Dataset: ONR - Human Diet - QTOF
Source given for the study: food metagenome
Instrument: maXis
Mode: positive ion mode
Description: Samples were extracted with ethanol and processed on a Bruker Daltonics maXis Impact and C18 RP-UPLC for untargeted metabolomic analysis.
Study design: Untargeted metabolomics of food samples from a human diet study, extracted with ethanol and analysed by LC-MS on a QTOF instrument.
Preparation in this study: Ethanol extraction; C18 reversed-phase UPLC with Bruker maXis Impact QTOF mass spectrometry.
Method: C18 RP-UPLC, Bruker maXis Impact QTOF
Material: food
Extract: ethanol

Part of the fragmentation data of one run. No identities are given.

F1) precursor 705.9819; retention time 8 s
major: [602.0181, 644.0109, 645.0146, 705.9749]
minor: [685.9717]

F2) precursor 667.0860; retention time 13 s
major: [175.1193, 207.0134, 208.9728, 222.9874, 231.9872, 241.1308, 251.0320, 287.0516, 301.0662, 303.0253, 317.0414, 319.0395, 427.1213]
minor: [622.0295]

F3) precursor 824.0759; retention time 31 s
major: [203.0522, 644.0128]
minor: [146.0600, 201.0690, 204.0572, 365.1053, 509.0196, 645.0132]

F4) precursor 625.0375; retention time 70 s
major: [622.0287, 623.0317]
minor: [477.9899, 540.0060, 558.0169]

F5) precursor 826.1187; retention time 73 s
major: [188.0702, 203.0521, 622.0286]
minor: [189.0698, 205.0965, 623.0287, 644.0143]

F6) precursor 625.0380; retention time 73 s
major: [622.0286, 623.0319]
minor: [477.9890, 540.0059, 558.0158]

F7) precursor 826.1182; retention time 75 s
major: [188.0699, 622.0286]
minor: [203.0527, 205.0969, 623.0312, 644.0084]

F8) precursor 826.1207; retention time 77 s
major: [188.0699, 622.0286, 623.0306]
minor: [189.0746, 203.0526, 205.0973, 644.0144]

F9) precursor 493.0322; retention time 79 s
major: [130.0648, 142.9380]
minor: [131.0688, 163.0376, 241.0125, 304.9914, 330.9783, 493.0290]

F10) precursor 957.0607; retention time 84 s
major: [130.0651, 142.9379, 185.0422, 418.9233, 493.0335, 606.9644]
minor: [131.0695, 256.8717, 292.8892, 477.9055, 494.0352, 495.0320, 607.9724, 608.9638]

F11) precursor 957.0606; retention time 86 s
major: [130.0643, 142.9367, 185.0418, 418.9242, 477.9079, 493.0335, 606.9623]
minor: [256.8701, 274.8827, 292.8936, 391.0918, 494.0295, 607.9645, 608.9551]

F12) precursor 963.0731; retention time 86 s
major: [130.0650, 142.9386, 493.0340, 494.0352]
minor: [131.0670, 185.0446, 304.9897, 330.9858, 336.9652, 391.0952, 495.0249, 496.0308, 963.0834]
